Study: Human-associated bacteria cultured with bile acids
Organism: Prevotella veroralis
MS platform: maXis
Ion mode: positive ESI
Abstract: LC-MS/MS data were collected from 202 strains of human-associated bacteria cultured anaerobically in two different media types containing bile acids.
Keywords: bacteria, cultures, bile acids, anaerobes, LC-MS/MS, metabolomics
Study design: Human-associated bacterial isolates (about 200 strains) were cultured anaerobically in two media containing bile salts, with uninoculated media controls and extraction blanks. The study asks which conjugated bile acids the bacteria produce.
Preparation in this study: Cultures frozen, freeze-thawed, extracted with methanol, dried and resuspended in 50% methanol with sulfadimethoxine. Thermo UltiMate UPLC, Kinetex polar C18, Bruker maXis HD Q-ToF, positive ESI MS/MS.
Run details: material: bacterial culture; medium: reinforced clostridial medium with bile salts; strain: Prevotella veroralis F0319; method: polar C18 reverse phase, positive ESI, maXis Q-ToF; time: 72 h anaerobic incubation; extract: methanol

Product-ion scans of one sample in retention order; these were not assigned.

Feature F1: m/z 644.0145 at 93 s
m/z 644.0093 | int 100
m/z 486.2170 | int 23
m/z 129.1038 | int 16
m/z 464.0865 | int 12
m/z 182.0819 | int 12
m/z 510.1439 | int 12
m/z 640.9746 | int 11
m/z 546.2683 | int 11
m/z 299.1514 | int 10
m/z 583.8135 | int 10
m/z 203.1140 | int 9
m/z 141.0727 | int 9
m/z 474.7234 | int 9
m/z 400.7301 | int 9
m/z 430.1492 | int 9
m/z 634.0856 | int 8
m/z 158.0955 | int 8
m/z 386.1974 | int 8
m/z 496.6586 | int 8
m/z 350.0891 | int 7
m/z 476.2437 | int 7
m/z 513.2435 | int 7

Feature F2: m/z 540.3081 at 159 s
m/z 215.1392 | int 100
m/z 200.1395 | int 63
m/z 454.2351 | int 50
m/z 502.2551 | int 44
m/z 264.1227 | int 41
m/z 229.1546 | int 22
m/z 503.2572 | int 19
m/z 86.0963 | int 18
m/z 343.1677 | int 17
m/z 308.1965 | int 15
m/z 228.1330 | int 15
m/z 484.2426 | int 15
m/z 455.2367 | int 13
m/z 155.1173 | int 11
m/z 409.2429 | int 11
m/z 295.1435 | int 11
m/z 537.3032 | int 11
m/z 216.1421 | int 10
m/z 183.1122 | int 10
m/z 265.1266 | int 9
m/z 211.1443 | int 9
m/z 198.0906 | int 8

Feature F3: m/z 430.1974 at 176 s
m/z 380.6633 | int 100
m/z 430.1989 | int 65
m/z 381.1649 | int 56
m/z 310.1603 | int 54
m/z 381.6689 | int 21
m/z 316.1395 | int 20
m/z 296.1577 | int 13
m/z 287.1581 | int 12
m/z 86.0987 | int 10
m/z 270.1367 | int 10
m/z 400.2014 | int 9
m/z 330.1334 | int 9
m/z 84.0438 | int 8
m/z 383.1849 | int 7
m/z 248.1382 | int 7
m/z 261.1316 | int 7
m/z 309.1326 | int 7
m/z 358.6675 | int 6
m/z 342.6861 | int 6
m/z 365.6822 | int 6
m/z 366.1717 | int 6
m/z 372.1579 | int 6

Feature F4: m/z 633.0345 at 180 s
m/z 213.1250 | int 100
m/z 244.1301 | int 22
m/z 340.1592 | int 19
m/z 620.3433 | int 19
m/z 84.0832 | int 15
m/z 86.0981 | int 14
m/z 493.1877 | int 14
m/z 226.1123 | int 14
m/z 169.1382 | int 14
m/z 453.2486 | int 13
m/z 425.2522 | int 13
m/z 229.1564 | int 12
m/z 298.1738 | int 12
m/z 629.3597 | int 12
m/z 281.1147 | int 11
m/z 622.0276 | int 11
m/z 318.1418 | int 11
m/z 461.2622 | int 11
m/z 550.3030 | int 11
m/z 132.1043 | int 10
m/z 514.2920 | int 10
m/z 399.0400 | int 10

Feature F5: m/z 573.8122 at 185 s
m/z 474.7421 | int 100
m/z 475.2429 | int 44
m/z 426.2163 | int 43
m/z 171.1493 | int 26
m/z 199.1430 | int 20
m/z 475.7427 | int 18
m/z 425.2131 | int 18
m/z 217.1334 | int 15
m/z 344.1837 | int 14
m/z 245.1234 | int 12
m/z 136.0737 | int 12
m/z 116.0721 | int 11
m/z 197.1280 | int 11
m/z 426.7200 | int 11
m/z 494.2231 | int 9
m/z 86.0982 | int 8
m/z 259.1097 | int 7
m/z 199.1044 | int 7
m/z 474.2348 | int 7
m/z 476.7375 | int 7
m/z 143.0791 | int 6
m/z 172.1508 | int 6

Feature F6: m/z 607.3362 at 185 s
m/z 230.1142 | int 100
m/z 337.2225 | int 31
m/z 365.2175 | int 21
m/z 136.0750 | int 18
m/z 213.1610 | int 14
m/z 213.0824 | int 13
m/z 155.0769 | int 12
m/z 231.1224 | int 12
m/z 229.1584 | int 11
m/z 594.3288 | int 10
m/z 324.1595 | int 10
m/z 245.1258 | int 9
m/z 82.0657 | int 9
m/z 279.1288 | int 9
m/z 484.0645 | int 8
m/z 217.1295 | int 8
m/z 604.2615 | int 8
m/z 120.0796 | int 7
m/z 349.8189 | int 7
m/z 227.1062 | int 7
m/z 562.2730 | int 6
m/z 215.1349 | int 6

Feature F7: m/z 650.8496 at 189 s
m/z 230.1136 | int 100
m/z 213.1226 | int 50
m/z 244.1303 | int 35
m/z 594.3139 | int 23
m/z 120.0818 | int 22
m/z 383.7123 | int 19
m/z 350.1454 | int 18
m/z 84.0829 | int 17
m/z 149.0766 | int 17
m/z 434.2105 | int 17
m/z 249.1549 | int 17
m/z 129.1019 | int 17
m/z 497.5775 | int 16
m/z 185.1599 | int 16
m/z 361.1911 | int 16
m/z 309.1583 | int 15
m/z 618.1227 | int 15
m/z 403.2361 | int 15
m/z 614.2852 | int 15
m/z 643.6967 | int 15
m/z 136.0759 | int 14
m/z 486.7910 | int 14

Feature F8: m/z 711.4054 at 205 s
m/z 344.1820 | int 100
m/z 583.3228 | int 36
m/z 496.3102 | int 33
m/z 227.1035 | int 32
m/z 397.2502 | int 21
m/z 345.1802 | int 19
m/z 584.3214 | int 12
m/z 229.1210 | int 11
m/z 454.2322 | int 11
m/z 333.0608 | int 10
m/z 455.2699 | int 9
m/z 280.1665 | int 9
m/z 585.3300 | int 9
m/z 199.1097 | int 8
m/z 342.1819 | int 7
m/z 326.1653 | int 7
m/z 346.1905 | int 7
m/z 297.1918 | int 7
m/z 86.0983 | int 7
m/z 101.0756 | int 7
m/z 296.1970 | int 6
m/z 468.3111 | int 6

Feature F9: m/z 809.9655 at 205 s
m/z 360.1921 | int 100
m/z 263.1393 | int 28
m/z 355.0421 | int 13
m/z 361.1951 | int 7
m/z 472.7892 | int 7
m/z 98.0635 | int 7
m/z 459.2527 | int 7
m/z 387.1671 | int 6
m/z 333.0729 | int 6
m/z 261.1229 | int 6
m/z 156.0770 | int 5
m/z 437.7101 | int 5
m/z 638.3292 | int 5
m/z 419.2359 | int 5
m/z 659.2422 | int 5
m/z 805.2703 | int 5
m/z 410.2371 | int 5
m/z 622.2724 | int 5
m/z 310.1563 | int 5
m/z 326.1860 | int 5
m/z 389.1581 | int 5
m/z 395.2690 | int 5

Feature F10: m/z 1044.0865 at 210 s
m/z 245.1127 | int 100
m/z 827.4267 | int 87
m/z 583.3246 | int 28
m/z 828.4524 | int 19
m/z 246.1190 | int 19
m/z 484.2489 | int 14
m/z 455.2653 | int 14
m/z 356.1490 | int 13
m/z 87.0994 | int 10
m/z 227.1654 | int 10
m/z 584.3185 | int 10
m/z 1032.6599 | int 10
m/z 431.2093 | int 9
m/z 924.5787 | int 9
m/z 679.7147 | int 9
m/z 697.2944 | int 9
m/z 926.4969 | int 9
m/z 132.9878 | int 9
m/z 924.9503 | int 9
m/z 208.0545 | int 9
m/z 317.1530 | int 9
m/z 365.2108 | int 9

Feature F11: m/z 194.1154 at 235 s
m/z 135.0441 | int 100
m/z 107.0490 | int 38
m/z 194.1182 | int 13
m/z 98.0593 | int 12
m/z 77.0379 | int 10
m/z 83.9393 | int 9
m/z 116.9953 | int 9
m/z 158.0632 | int 8
m/z 173.9421 | int 8
m/z 113.9411 | int 7
m/z 136.0512 | int 7
m/z 182.9633 | int 7
m/z 149.9553 | int 7
m/z 156.9558 | int 6
m/z 141.0686 | int 6
m/z 84.9599 | int 5

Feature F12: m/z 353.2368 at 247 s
m/z 233.1901 | int 100
m/z 234.1961 | int 20
m/z 107.0869 | int 10
m/z 184.0240 | int 10
m/z 126.0668 | int 10
m/z 123.1336 | int 9
m/z 248.9362 | int 9
m/z 270.9084 | int 9
m/z 302.9381 | int 8
m/z 229.0141 | int 8
m/z 258.8603 | int 8
m/z 202.1084 | int 8
m/z 166.9486 | int 7
m/z 252.0355 | int 7
m/z 262.8922 | int 7
m/z 135.0792 | int 7
m/z 187.9982 | int 7
m/z 233.9752 | int 6
m/z 176.9415 | int 6
m/z 188.8883 | int 6
m/z 341.0224 | int 6
m/z 306.9132 | int 6
